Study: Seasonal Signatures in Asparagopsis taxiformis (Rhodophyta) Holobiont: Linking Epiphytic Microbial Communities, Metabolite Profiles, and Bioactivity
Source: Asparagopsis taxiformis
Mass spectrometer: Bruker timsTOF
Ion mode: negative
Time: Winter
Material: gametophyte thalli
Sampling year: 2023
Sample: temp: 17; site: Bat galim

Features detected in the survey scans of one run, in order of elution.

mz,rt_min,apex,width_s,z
264.9262,0.33,1.3e3,10,-
204.9714,0.38,1.1e3,10,-
146.9939,0.46,3.2e3,6,-
288.8369,0.46,3.2e3,10,-
206.9126,0.49,3.4e3,10,-
223.8585,0.49,2.8e3,7,-
225.8563,0.49,2.8e3,7,-
193.9284,0.49,2.5e3,7,-
160.9224,0.52,3.1e3,7,-
162.9207,0.52,3.0e3,7,-
170.8861,0.55,3.3e3,12,-
300.7942,0.55,3.1e3,10,-
267.8208,0.58,2.8e3,8,-
172.8837,0.58,2.6e3,12,-
304.7869,0.58,2.3e3,6,-
255.2336,0.61,1.8e3,20,-
373.6074,0.63,2.0e3,6,-
377.6035,0.63,1.8e3,6,-
148.9644,0.63,1.3e3,12,-
298.6858,0.65,2.5e3,8,-
444.6758,0.68,3.3e3,10,-
448.6721,0.68,2.7e3,15,-
342.6763,0.68,1.5e3,8,-
216.8008,0.68,1.5e3,8,-
202.0274,0.70,1.7e3,9,-
350.6692,0.70,1.3e3,9,-
372.8239,0.74,1.8e3,16,-
170.9438,0.76,2.8e3,15,-
168.9468,0.78,3.3e3,21,-
202.9880,0.80,3.3e3,60,-
153.9163,0.80,2.2e3,11,-
372.6734,0.82,1.5e3,7,-
400.6681,0.84,1.6e3,9,-
173.0135,0.86,3.3e3,44,-
306.8301,0.88,1.9e3,18,-
304.8324,0.90,1.8e3,25,-
190.9191,0.97,2.5e3,59,-
302.8670,0.99,1.2e3,7,-
220.9965,1.03,1.4e3,32,-
382.8183,1.04,1.7e3,66,-
